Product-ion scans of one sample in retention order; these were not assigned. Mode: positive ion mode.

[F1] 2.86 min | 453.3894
227.0908=999 | 147.0448=926 | 182.1508=416 | 251.1221=416 |
265.1460=375 | 249.1172=354 | 100.1069=343 | 389.1313=343 |
140.0480=312 | 188.1147=312 | 189.0940=302 | 181.0483=281 |
417.1665=281 | 183.0446=271 | 332.0799=271 | 97.1009=260 |
149.0927=260 | 183.1515=260 | 262.1470=260 | 299.1689=260 |
332.1270=260 | 424.7701=260

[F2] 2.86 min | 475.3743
107.0531=999 | 382.6559=812 | 215.1071=770 | 297.1565=708 |
408.2686=687 | 233.0830=624 | 365.1406=624 | 469.2375=604 |
212.1055=583 | 225.1117=562 | 469.7329=562 | 249.0806=520 |
275.1237=520 | 429.7386=520 | 136.0698=500 | 249.1120=500 |
314.9946=500 | 368.2295=500 | 446.6953=500 | 133.0670=479 |
173.0547=479 | 321.0574=479

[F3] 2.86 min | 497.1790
181.0492=999 | 343.1028=324 | 182.0516=156 | 325.0929=147 |
199.0591=131 | 153.0555=99 | 110.0363=69 | 140.0464=52 |
267.1592=51 | 337.1032=51 | 495.1895=40 | 171.0629=39 |
138.0287=37 | 169.0504=37 | 303.0834=36 | 95.0469=31 |
326.0940=31 | 347.1118=31 | 200.0623=29 | 469.0782=29 |
347.1672=28 | 151.0353=27

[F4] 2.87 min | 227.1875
209.1533=999 | 109.1008=851 | 151.1118=774 | 191.1441=512 |
123.0795=333 | 169.1220=333 | 149.1327=316 | 167.1423=316 |
127.1114=313 | 173.1328=242 | 152.1150=233 | 210.1551=228 |
192.1456=216 | 99.0801=213 | 133.1012=182 | 125.0944=176 |
127.0747=165 | 123.1137=140 | 147.1179=128 | 97.0662=120 |
149.0980=120 | 139.1109=111

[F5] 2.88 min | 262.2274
182.1059=999 | 227.1652=859 | 209.1540=548 | 127.1103=483 |
235.0599=264 | 109.1011=182 | 197.1211=182 | 191.1427=141 |
210.1633=135 | 167.1402=123 | 129.0206=120 | 135.0821=111 |
224.1493=105 | 169.1242=100 | 123.0790=97 | 151.1125=97 |
217.0545=94 | 247.0859=94 | 137.0945=88 | 175.9734=85 |
99.0472=82 | 151.1413=79

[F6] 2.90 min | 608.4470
591.3575=999 | 592.3607=343 | 133.0864=209 | 177.1147=176 |
593.3640=154 | 175.0972=100 | 221.1367=100 | 265.1655=81 |
283.1470=78 | 353.2159=60 | 309.1994=59 | 602.8297=57 |
365.1316=55 | 123.0459=52 | 517.2965=50 | 397.2411=48 |
423.1042=48 | 363.1503=47 | 399.2523=47 | 605.6616=47 |
249.0462=45 | 337.1120=45

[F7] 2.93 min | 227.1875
209.1535=999 | 109.1006=946 | 151.1107=603 | 191.1437=443 |
127.1115=382 | 123.0800=380 | 125.0957=319 | 167.1438=214 |
133.1001=185 | 173.1302=176 | 210.1575=166 | 169.1221=154 |
137.0937=126 | 153.0920=124 | 110.1038=121 | 128.1155=116 |
121.0999=107 | 105.0690=105 | 149.1322=105 | 207.0635=102 |
152.1187=99 | 167.1086=88

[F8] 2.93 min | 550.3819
497.2777=999 | 285.1318=714 | 147.0461=350 | 286.1357=326 |
498.2790=261 | 287.1089=173 | 191.0741=167 | 455.2337=165 |
272.1030=159 | 309.1687=159 | 267.1586=150 | 279.1300=150 |
148.0506=129 | 257.1007=120 | 189.0953=115 | 531.2565=115 |
319.1047=112 | 499.2760=109 | 547.2200=109 | 193.0883=103 |
236.1008=100 | 235.0967=94

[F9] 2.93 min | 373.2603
209.1553=999 | 211.1675=554 | 194.1612=215 | 135.1177=207 |
193.1584=207 | 210.1545=191 | 119.0851=168 | 151.1111=160 |
224.0987=160 | 291.1279=152 | 222.1268=117 | 206.0913=113 |
301.0986=113 | 127.0408=105 | 147.0725=101 | 149.1312=101 |
231.0930=101 | 100.0439=98 | 149.1000=98 | 246.0463=98 |
130.0627=94 | 186.1110=94

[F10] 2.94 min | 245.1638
171.1017=999 | 125.0954=912 | 227.1276=772 | 189.1120=749 |
153.0907=232 | 228.1310=202 | 172.1040=161 | 190.1122=159 |
109.0979=127 | 201.0845=107 | 143.1051=104 | 107.0845=102 |
135.0830=102 | 219.0849=98 | 229.1308=91 | 97.1026=89 |
126.1020=82 | 181.1323=75 | 237.1024=66 | 110.1088=64 |
149.0417=61 | 197.1149=61

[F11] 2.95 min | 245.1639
125.0962=999 | 171.1008=970 | 227.1290=829 | 189.1127=638 |
228.1298=239 | 135.0816=164 | 172.1020=161 | 126.1001=122 |
153.0932=108 | 97.1001=99 | 201.0817=99 | 158.9965=86 |
163.1116=80 | 237.1009=73 | 189.0021=71 | 158.0652=66 |
185.1204=66 | 198.1100=66 | 229.1375=66 | 130.0819=60 |
145.0997=60 | 215.1102=57

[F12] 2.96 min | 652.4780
635.3837=999 | 337.1052=497 | 636.3902=343 | 133.0868=234 |
177.1133=166 | 221.1391=139 | 309.1880=110 | 265.1619=108 |
353.2189=93 | 338.1051=83 | 591.3572=80 | 441.2683=59 |
637.3865=55 | 310.1986=45 | 459.2935=44 | 638.4001=43 |
219.1242=39 | 219.0117=35 | 283.1792=35 | 370.2354=34 |
209.1527=33 | 485.2884=32

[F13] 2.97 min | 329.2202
311.1277=999 | 149.0580=509 | 237.0902=370 | 293.1189=272 |
295.1900=259 | 211.0737=253 | 188.1017=247 | 315.1241=209 |
312.1311=205 | 293.1771=196 | 238.0935=187 | 105.0335=180 |
241.0857=180 | 195.0782=177 | 327.2130=161 | 219.0808=158 |
283.1312=145 | 166.0871=139 | 247.0907=136 | 250.1298=130 |
327.1761=130 | 133.0829=126

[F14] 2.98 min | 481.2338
137.0597=999 | 421.1672=379 | 297.1088=356 | 285.1110=269 |
286.1171=210 | 298.1196=155 | 250.0636=135 | 433.1603=123 |
326.0928=112 | 224.0807=105 | 315.1226=105 | 122.0360=103 |
138.0617=100 | 205.0648=96 | 206.0733=96 | 451.1894=91 |
265.0868=87 | 94.0407=84 | 234.0674=84 | 238.0629=84 |
259.0978=84 | 120.0800=82

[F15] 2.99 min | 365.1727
236.1386=999 | 148.0524=468 | 363.1768=383 | 234.0826=351 |
108.0944=319 | 149.0626=297 | 218.1597=297 | 235.0679=287 |
139.1155=276 | 248.1808=266 | 227.1023=255 | 237.1925=255 |
257.1461=255 | 107.0366=244 | 157.1017=244 | 172.0570=244 |
253.1036=244 | 260.0908=244 | 273.0843=244 | 337.1130=244 |
347.1716=244 | 195.1185=234

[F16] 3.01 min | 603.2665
265.1065=999 | 600.6999=797 | 291.1197=785 | 205.0875=595 |
319.1256=595 | 365.1391=535 | 401.1450=523 | 331.1183=511 |
165.0902=500 | 185.0453=500 | 123.0471=488 | 236.0944=488 |
165.0519=440 | 181.0471=416 | 601.2988=404 | 600.3104=393 |
137.0601=369 | 519.6736=369 | 168.0708=357 | 337.1003=345 |
519.1651=345 | 520.1803=345

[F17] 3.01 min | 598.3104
265.1064=999 | 401.1605=571 | 205.0847=440 | 235.0955=379 |
145.0628=247 | 217.0858=238 | 173.0595=224 | 190.0623=220 |
266.1112=196 | 167.0704=176 | 206.0921=148 | 180.0846=141 |
223.0948=99 | 219.0841=90 | 383.1511=88 | 203.0710=86 |
236.0978=85 | 267.1048=81 | 337.1050=81 | 187.0753=76 |
107.0489=72 | 269.0756=67

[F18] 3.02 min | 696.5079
679.4098=999 | 680.4155=432 | 133.0875=161 | 177.1133=117 |
681.4193=117 | 265.1631=101 | 219.1223=72 | 221.1350=64 |
635.3833=63 | 441.2697=59 | 682.4125=57 | 222.1427=53 |
353.2138=52 | 309.1956=49 | 178.1138=48 | 485.2994=46 |
371.2178=45 | 327.2090=43 | 354.2111=43 | 509.1886=43 |
227.0558=41 | 591.3864=41

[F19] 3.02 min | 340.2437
163.0753=999 | 133.0854=602 | 177.1116=552 | 221.1393=349 |
243.1498=320 | 338.1060=294 | 199.1234=246 | 155.0979=244 |
105.0330=217 | 168.1053=163 | 124.0796=155 | 181.0492=151 |
146.0887=127 | 265.1645=120 | 318.1906=120 | 175.0770=91 |
327.1989=86 | 311.1248=79 | 338.1999=74 | 102.0662=69 |
151.0974=69 | 131.0706=67

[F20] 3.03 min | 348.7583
340.2070=999 | 185.1144=395 | 177.1116=278 | 340.7101=262 |
243.1472=234 | 221.1373=214 | 186.1184=195 | 222.1384=172 |
133.0848=149 | 166.0870=115 | 199.1258=108 | 319.0973=106 |
188.1009=101 | 333.2038=96 | 266.1634=87 | 331.1422=87 |
178.0950=85 | 239.1561=83 | 284.1580=76 | 309.1840=76 |
310.0963=71 | 332.1449=71

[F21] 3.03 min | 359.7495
163.0755=999 | 351.1997=509 | 105.0334=337 | 351.7011=211 |
340.2093=183 | 164.0821=175 | 210.1120=109 | 325.1621=92 |
196.0867=91 | 357.1526=91 | 348.7253=78 | 199.1240=74 |
341.7060=74 | 326.1992=72 | 340.7119=66 | 177.1102=65 |
171.1048=63 | 343.1556=63 | 349.7188=63 | 271.0903=60 |
227.1738=57 | 339.2261=49

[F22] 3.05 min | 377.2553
189.1132=999 | 171.1009=901 | 172.1062=165 | 190.1171=165 |
125.0960=163 | 105.0710=148 | 245.0648=130 | 285.1073=124 |
191.1136=121 | 193.1582=121 | 97.0998=118 | 175.1524=118 |
179.0718=106 | 375.1881=106 | 284.1313=103 | 194.1616=92 |
330.8889=92 | 212.1706=89 | 108.0892=86 | 95.0605=83 |
118.0430=83 | 358.2000=83

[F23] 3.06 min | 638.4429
585.3328=999 | 147.0479=541 | 586.3325=393 | 103.0197=244 |
235.0972=241 | 325.1708=199 | 189.0903=194 | 543.2909=188 |
323.1532=177 | 145.0677=171 | 587.3331=157 | 395.2031=126 |
148.0497=123 | 191.0738=121 | 337.0965=115 | 119.0192=112 |
267.1552=109 | 588.3300=107 | 353.1980=104 | 279.1293=101 |
411.2065=98 | 377.1378=95

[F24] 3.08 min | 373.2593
211.1697=999 | 193.1580=268 | 135.1163=157 | 175.1469=152 |
133.0865=122 | 212.1726=95 | 109.1011=93 | 119.0847=71 |
177.1122=69 | 194.1609=59 | 151.1481=49 | 209.1551=46 |
136.1196=44 | 102.0632=39 | 219.0636=38 | 107.0853=37 |
166.0906=31 | 110.1067=31 | 155.1048=30 | 123.1187=29 |
139.1102=29 | 206.0543=29

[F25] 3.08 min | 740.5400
723.4367=999 | 724.4360=784 | 133.0860=448 | 221.1340=341 |
725.4438=297 | 309.1914=190 | 123.0812=185 | 383.1930=175 |
177.1110=161 | 619.1700=151 | 429.1535=141 | 350.2154=136 |
442.6732=136 | 489.6758=136 | 617.3606=136 | 366.1396=132 |
508.5927=132 | 263.1493=127 | 504.2841=127 | 703.7789=127 |
94.0764=122 | 396.2032=122

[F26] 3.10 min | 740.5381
723.4366=999 | 724.4384=334 | 133.0854=229 | 725.4398=225 |
265.1542=161 | 175.0930=150 | 289.9791=147 | 235.1334=139 |
679.4159=135 | 485.3033=131 | 365.1357=128 | 382.2206=124 |
229.0696=116 | 441.2655=116 | 384.1704=113 | 425.2294=113 |
269.1431=109 | 419.2525=109 | 519.0707=109 | 716.7923=109 |
219.1206=105 | 353.2201=105

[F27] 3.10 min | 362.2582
163.0744=999 | 105.0335=561 | 177.1108=555 | 133.0860=447 |
164.0777=383 | 343.1525=196 | 155.0967=169 | 199.1251=169 |
124.0817=164 | 344.1521=152 | 221.1391=129 | 262.1279=129 |
153.0596=123 | 167.0705=120 | 325.1985=114 | 111.0412=91 |
261.0378=88 | 274.1632=85 | 268.0971=82 | 327.2112=82 |
354.1891=82 | 205.0566=79

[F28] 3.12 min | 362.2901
163.0746=999 | 326.2339=394 | 251.1997=374 | 105.0328=338 |
308.2228=304 | 327.2360=143 | 233.1901=105 | 215.1803=94 |
252.2030=94 | 151.1110=90 | 243.1019=90 | 181.0453=88 |
328.2325=81 | 231.1777=77 | 269.2084=77 | 280.2285=77 |
326.2905=68 | 95.0883=58 | 173.1385=58 | 192.1143=58 |
215.0838=58 | 222.1150=58

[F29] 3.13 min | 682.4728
365.1361=999 | 337.1031=552 | 366.1406=438 | 629.3538=285 |
630.3536=194 | 235.1017=189 | 279.1262=174 | 338.1082=134 |
103.0208=89 | 323.1530=89 | 367.1458=87 | 341.1868=82 |
191.0732=80 | 343.1180=76 | 365.1990=73 | 367.2019=73 |
148.0461=67 | 560.3224=67 | 566.0220=67 | 631.3625=67 |
147.0453=65 | 392.1846=65

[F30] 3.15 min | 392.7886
384.2348=999 | 133.0859=748 | 384.7345=688 | 177.1116=490 |
221.1388=351 | 243.1490=331 | 188.1017=222 | 254.1461=218 |
232.1291=212 | 210.1110=175 | 276.1614=169 | 385.2433=162 |
261.1588=159 | 144.0763=149 | 265.1612=149 | 391.2020=149 |
295.6876=146 | 370.7254=142 | 373.2120=142 | 199.1247=132 |
287.1775=132 | 375.2542=126

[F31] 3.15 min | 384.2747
177.1118=999 | 133.0854=897 | 199.1239=788 | 221.1380=725 |
243.1511=699 | 102.0676=336 | 265.1644=293 | 155.0973=277 |
362.2189=231 | 382.2273=208 | 287.1721=198 | 164.1006=142 |
382.1981=132 | 146.0937=129 | 185.1127=115 | 283.1834=115 |
381.2162=115 | 239.1485=112 | 267.0850=109 | 351.2447=102 |
340.2073=99 | 225.0787=96

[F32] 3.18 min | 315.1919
149.0594=999 | 105.0325=412 | 295.1325=204 | 107.0485=186 |
150.0624=156 | 143.1085=128 | 106.0367=122 | 238.0904=118 |
237.0924=116 | 165.0695=112 | 125.0942=92 | 254.0905=90 |
133.0625=88 | 281.1785=86 | 105.0699=82 | 226.0940=78 |
151.0825=74 | 192.1113=74 | 296.1348=72 | 282.1440=68 |
191.1020=58 | 154.0934=54

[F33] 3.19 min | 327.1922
325.1982=999 | 163.0761=805 | 137.0596=752 | 295.1333=409 |
293.1776=313 | 133.0658=310 | 151.0738=257 | 251.1971=200 |
285.2793=197 | 125.0966=179 | 296.1356=143 | 123.0801=131 |
122.0329=125 | 263.1029=125 | 307.1499=125 | 107.0531=122 |
209.1544=119 | 181.0458=116 | 203.1036=116 | 198.1127=113 |
227.1628=101 | 303.2802=101

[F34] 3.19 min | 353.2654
351.1812=999 | 351.2113=648 | 351.1187=306 | 335.2193=238 |
131.0906=201 | 178.1129=201 | 105.0691=194 | 291.1462=194 |
236.1008=186 | 125.0588=179 | 129.0725=179 | 321.1680=179 |
124.0802=171 | 162.0671=171 | 216.1085=171 | 101.0587=164 |
172.1406=164 | 221.1353=164 | 246.1399=164 | 131.0019=157 |
237.1100=157 | 272.0199=157

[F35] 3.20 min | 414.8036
233.0782=999 | 406.2483=178 | 406.7535=150 | 133.0858=101 |
234.0836=80 | 284.1621=76 | 265.1601=61 | 177.1109=60 |
243.1506=53 | 188.1028=52 | 254.1442=49 | 256.1641=44 |
407.2513=43 | 208.1445=41 | 210.1138=36 | 102.0653=35 |
232.1287=31 | 239.1473=29 | 199.1236=29 | 221.1381=29 |
384.2269=26 | 307.1750=26

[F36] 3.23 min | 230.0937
149.0602=999 | 211.0960=491 | 105.0338=387 | 150.0628=200 |
212.0993=151 | 106.0338=59 | 197.0106=54 | 178.9975=42 |
145.0147=38 | 215.0241=36 | 213.1016=35 | 160.9900=34 |
211.0123=30 | 225.0698=27 | 207.0563=25 | 185.1432=24 |
204.0441=24 | 151.1083=23 | 115.0745=22 | 123.0789=21 |
150.1383=21

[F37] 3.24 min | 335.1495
230.0704=999 | 149.0598=470 | 335.1532=291 | 106.0387=237 |
105.0310=204 | 319.1921=179 | 150.0645=162 | 231.0694=154 |
267.0505=121 | 123.0613=112 | 288.0793=108 | 127.1148=100 |
173.0939=100 | 245.1177=100 | 298.2143=100 | 333.1320=100 |
333.1669=100 | 183.1226=96 | 221.1647=96 | 229.0965=96 |
166.0937=92 | 254.1167=92

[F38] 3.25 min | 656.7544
181.0494=999 | 343.0984=509 | 338.1096=489 | 426.2176=489 |
186.1223=459 | 337.1021=419 | 129.0995=410 | 344.0991=370 |
286.1589=340 | 648.2914=340 | 427.2173=320 | 449.1928=300 |
464.9018=290 | 200.0931=270 | 202.1542=270 | 477.1430=270 |
552.1819=270 | 285.1945=260 | 557.2788=260 | 606.9904=260 |
616.3427=260 | 183.1225=250

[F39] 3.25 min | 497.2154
151.0392=999 | 185.0811=351 | 169.0511=290 | 313.0928=288 |
295.0797=229 | 125.0605=214 | 152.0456=138 | 297.1458=136 |
153.0546=114 | 299.1557=91 | 123.0420=87 | 110.0357=74 |
191.0299=72 | 233.0806=68 | 338.1003=68 | 314.0950=66 |
154.0623=64 | 298.1529=63 | 255.1605=61 | 186.0804=59 |
207.0732=59 | 275.0901=57

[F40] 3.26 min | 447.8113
439.2514=999 | 439.7504=691 | 133.0869=415 | 437.2737=408 |
436.7707=371 | 276.1523=308 | 428.2613=308 | 445.7917=270 |
298.1714=258 | 445.2875=258 | 229.0814=245 | 221.1313=226 |
233.0742=226 | 446.3031=214 | 392.2228=207 | 196.0889=195 |
446.2440=195 | 199.1302=189 | 262.1199=189 | 440.2581=189 |
188.0982=182 | 355.6682=182

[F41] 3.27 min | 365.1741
363.1799=999 | 195.0968=786 | 347.1635=639 | 107.0860=606 |
282.0841=590 | 308.2185=524 | 326.2322=508 | 327.2331=491 |
97.0421=426 | 191.0878=410 | 208.1113=410 | 272.1292=410 |
307.0739=410 | 144.1099=393 | 189.1059=393 | 297.1632=393 |
141.0498=377 | 195.1380=377 | 233.1953=377 | 239.1256=377 |
267.2026=377 | 110.0671=360

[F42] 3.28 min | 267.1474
265.1405=999 | 231.1348=419 | 245.0488=321 | 231.0538=196 |
133.0533=189 | 149.0587=189 | 201.0901=189 | 152.9998=182 |
243.0740=175 | 247.1266=175 | 127.1126=168 | 167.1059=168 |
192.1018=168 | 229.0784=168 | 258.1100=168 | 265.1011=168 |
179.1066=161 | 183.1045=161 | 196.1002=161 | 211.1020=161 |
222.1653=161 | 226.0943=161

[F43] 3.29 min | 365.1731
251.1259=999 | 309.1691=700 | 243.0974=645 | 363.1783=386 |
326.2354=354 | 313.1766=346 | 183.1005=338 | 293.0750=307 |
291.1519=299 | 267.1527=283 | 285.2720=267 | 347.1525=252 |
349.1717=252 | 195.0990=244 | 285.0941=244 | 331.2256=220 |
214.0820=212 | 274.1204=212 | 119.0899=205 | 149.0542=205 |
273.1700=205 | 284.1214=205

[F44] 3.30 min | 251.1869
249.1068=999 | 137.0572=528 | 123.0833=460 | 232.0722=404 |
235.1881=348 | 191.1124=314 | 182.0560=303 | 137.1340=292 |
147.0855=292 | 179.0772=292 | 109.1013=281 | 147.1174=281 |
188.0846=281 | 207.9649=281 | 125.0520=269 | 159.0640=269 |
167.0375=269 | 173.1279=269 | 191.1406=269 | 195.0978=269 |
203.0797=269 | 95.0837=247

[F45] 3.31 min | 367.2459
365.1363=999 | 251.1268=172 | 365.1950=152 | 309.1669=86 |
252.1260=60 | 195.0924=59 | 291.1517=54 | 287.1958=43 |
349.1831=43 | 243.0950=32 | 137.0968=31 | 187.0717=31 |
232.1853=31 | 262.1888=31 | 294.1453=31 | 357.1321=31 |
121.0340=29 | 209.9998=29 | 263.0942=29 | 157.0818=28 |
191.0808=28 | 245.1924=28

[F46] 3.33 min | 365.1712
251.1227=999 | 309.1645=683 | 243.0995=401 | 363.2097=361 |
163.0750=256 | 247.1357=223 | 344.2282=191 | 220.1516=177 |
347.6969=171 | 241.1588=164 | 225.1026=158 | 363.1746=158 |
96.0516=151 | 188.1528=151 | 207.0942=151 | 209.1121=151 |
213.1606=151 | 251.0612=151 | 266.1212=151 | 135.0813=145 |
141.0969=145 | 175.0770=145

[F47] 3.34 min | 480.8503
133.0848=999 | 472.2878=902 | 473.2874=650 | 472.7888=463 |
265.1635=447 | 479.2624=447 | 110.0698=439 | 478.2626=366 |
243.1520=349 | 221.1406=333 | 252.1710=333 | 177.1114=325 |
479.1844=317 | 463.1591=293 | 309.1891=276 | 478.1558=276 |
134.0865=268 | 212.1489=252 | 449.1847=252 | 267.1636=244 |
309.1596=244 | 254.1518=236

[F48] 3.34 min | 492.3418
483.2823=999 | 480.7983=851 | 489.3098=675 | 490.3042=464 |
483.7828=443 | 481.3036=352 | 249.1504=317 | 265.1397=303 |
383.6561=239 | 215.1334=232 | 276.1569=218 | 377.0838=197 |
436.8901=197 | 480.2318=190 | 490.2169=190 | 95.0838=183 |
251.1244=183 | 490.8008=183 | 243.0863=176 | 373.1331=176 |
453.0909=176 | 463.1548=176

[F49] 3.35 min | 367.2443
365.1364=999 | 309.1661=134 | 365.1919=74 | 335.1812=45 |
251.1278=41 | 269.1463=35 | 307.1854=35 | 123.0444=34 |
341.2765=33 | 180.0844=32 | 141.0876=30 | 241.1528=30 |
247.0484=30 | 299.1131=30 | 307.1471=30 | 185.1063=29 |
209.0818=29 | 246.0993=29 | 251.2095=29 | 255.1131=29 |
331.1893=29 | 163.0734=28

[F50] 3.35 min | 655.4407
652.8721=999 | 653.3728=485 | 337.1016=462 | 652.3410=381 |
644.8698=329 | 653.8748=323 | 349.1882=289 | 481.2619=289 |
338.1098=214 | 339.1050=208 | 588.7902=202 | 644.3522=202 |
91.0467=196 | 163.0743=196 | 351.2108=196 | 653.2238=191 |
337.1387=179 | 457.1457=168 | 575.7460=162 | 185.1028=156 |
184.0709=150 | 409.2107=150

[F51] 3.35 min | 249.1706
179.0012=999 | 119.0865=894 | 184.0763=789 | 189.1336=684 |
219.1117=684 | 147.1111=657 | 198.1099=657 | 128.0635=631 |
210.9662=631 | 237.1314=631 | 105.0326=605 | 107.0881=605 |
151.0704=605 | 180.0604=605 | 97.0265=578 | 146.0784=578 |
158.0827=578 | 199.0681=578 | 231.1293=578 | 103.0551=552 |
115.0545=552 | 123.1165=552

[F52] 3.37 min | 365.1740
363.1831=999 | 251.1234=768 | 243.1008=704 | 167.0717=653 |
291.1516=640 | 303.1566=525 | 349.1982=474 | 335.0357=384 |
146.0688=359 | 309.1662=359 | 354.0356=359 | 286.1659=346 |
171.1092=333 | 191.1090=333 | 272.0768=333 | 266.0566=320 |
301.1660=320 | 322.1093=320 | 163.0717=308 | 183.1012=308 |
222.1209=308 | 353.6504=308

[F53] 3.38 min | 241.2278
123.1157=999 | 163.0759=768 | 95.0857=573 | 223.1362=518 |
219.0174=444 | 209.1515=388 | 225.1487=361 | 209.0645=351 |
124.1178=324 | 200.0847=314 | 117.0643=296 | 123.0806=296 |
239.1671=287 | 239.1261=268 | 195.1352=250 | 184.0924=240 |
196.0658=240 | 117.0901=231 | 121.1040=222 | 123.0988=222 |
125.9942=222 | 137.0595=222

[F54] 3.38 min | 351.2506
307.1451=999 | 293.1371=773 | 209.0621=698 | 233.0935=622 |
173.0472=547 | 103.0752=528 | 331.1913=509 | 191.1389=471 |
258.0971=471 | 283.0498=471 | 333.1851=471 | 349.1976=471 |
96.9794=452 | 210.0776=452 | 253.1573=452 | 310.1683=452 |
332.6670=452 | 105.0669=434 | 270.1288=434 | 271.0805=434 |
279.1764=434 | 333.1567=434

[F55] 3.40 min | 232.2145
171.1384=999 | 215.0703=611 | 172.1418=388 | 106.0854=381 |
105.0316=252 | 109.0286=208 | 171.0675=194 | 109.1004=187 |
171.1117=187 | 126.0478=180 | 144.0597=173 | 214.0851=165 |
117.0041=158 | 128.1097=158 | 157.0818=158 | 230.1178=158 |
230.1449=158 | 108.0778=151 | 133.1037=151 | 169.9926=144 |
191.0574=144 | 215.0197=144

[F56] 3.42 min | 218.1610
201.1131=999 | 202.1150=466 | 129.0533=172 | 111.0444=167 |
183.1005=127 | 101.0573=117 | 199.1382=76 | 130.0595=69 |
113.1017=62 | 177.0398=62 | 201.0562=62 | 187.0500=60 |
199.0708=60 | 105.0344=55 | 112.0428=55 | 137.1038=55 |
199.9920=55 | 140.0104=50 | 155.0996=50 | 165.0904=50 |
182.0802=50 | 197.0032=50

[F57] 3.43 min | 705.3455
181.0477=999 | 365.1343=794 | 343.1016=298 | 199.0613=250 |
177.0916=197 | 221.1167=173 | 365.1818=173 | 344.1042=169 |
366.1434=161 | 307.0773=145 | 345.1696=141 | 701.6228=141 |
163.0778=137 | 325.0869=133 | 512.0551=129 | 200.0623=125 |
285.1006=125 | 546.5436=125 | 379.2125=121 | 445.8661=121 |
630.5154=121 | 118.0668=113

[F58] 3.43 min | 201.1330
111.0434=999 | 129.0537=632 | 101.0593=469 | 112.0483=110 |
183.0988=75 | 130.0546=73 | 158.9637=71 | 165.0897=65 |
156.1035=63 | 165.0086=59 | 188.0901=57 | 109.1013=55 |
147.0649=53 | 152.0666=53 | 171.1311=53 | 133.9745=49 |
171.0519=49 | 139.1100=47 | 145.0661=47 | 164.0829=47 |
183.0392=47 | 96.9422=45

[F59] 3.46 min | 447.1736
249.0745=999 | 217.0481=681 | 331.1156=514 | 115.0544=396 |
189.0532=262 | 332.1168=242 | 218.0540=239 | 383.1201=233 |
205.0832=229 | 250.0821=220 | 155.0598=213 | 299.0882=197 |
190.0636=187 | 173.0602=174 | 249.1433=174 | 271.0992=174 |
147.0821=154 | 117.0719=151 | 131.0484=147 | 146.0369=147 |
233.0791=147 | 145.0636=144

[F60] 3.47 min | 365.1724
363.1792=999 | 179.1144=522 | 362.2281=409 | 355.2408=340 |
271.0935=306 | 310.1837=306 | 247.0763=284 | 269.1884=284 |
309.0837=284 | 165.1184=272 | 201.1153=272 | 277.1006=272 |
331.1745=272 | 117.0551=261 | 179.0027=261 | 236.1341=261 |
243.0939=261 | 251.1683=261 | 283.1624=261 | 303.1113=261 |
355.1921=261 | 167.1017=250

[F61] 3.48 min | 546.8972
337.1025=999 | 338.1083=163 | 233.0824=150 | 326.6996=130 |
545.3108=100 | 543.8555=93 | 287.1452=90 | 525.3216=90 |
181.0540=87 | 214.1603=87 | 509.2827=87 | 535.7672=87 |
137.0585=83 | 188.1309=83 | 229.1205=83 | 231.0629=83 |
413.1638=83 | 429.7712=83 | 452.6673=83 | 461.7306=83 |
133.0876=80 | 243.1388=80

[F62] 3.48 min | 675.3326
365.1333=999 | 337.1050=315 | 313.0936=275 | 181.0461=153 |
315.1320=153 | 339.1675=145 | 477.5338=145 | 335.1837=114 |
361.9498=114 | 433.1537=114 | 515.7913=114 | 343.1592=110 |
351.2220=110 | 360.2021=106 | 500.2198=106 | 574.6583=106 |
108.0179=102 | 152.0469=102 | 179.1038=102 | 371.8894=102 |
375.2248=102 | 488.2991=102

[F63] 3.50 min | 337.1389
335.1851=999 | 125.0993=197 | 135.0836=165 | 136.0744=165 |
221.0434=165 | 309.1432=165 | 247.2358=159 | 248.0555=159 |
257.0600=159 | 326.7465=159 | 122.0576=153 | 137.0991=153 |
203.0513=146 | 252.0934=146 | 283.1802=146 | 288.1062=146 |
290.9988=140 | 141.0899=134 | 265.1653=134 | 146.9904=127 |
193.0783=127 | 193.1185=127

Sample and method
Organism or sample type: Homo sapiens
Instrument: maXis
Material: skin swab
Title: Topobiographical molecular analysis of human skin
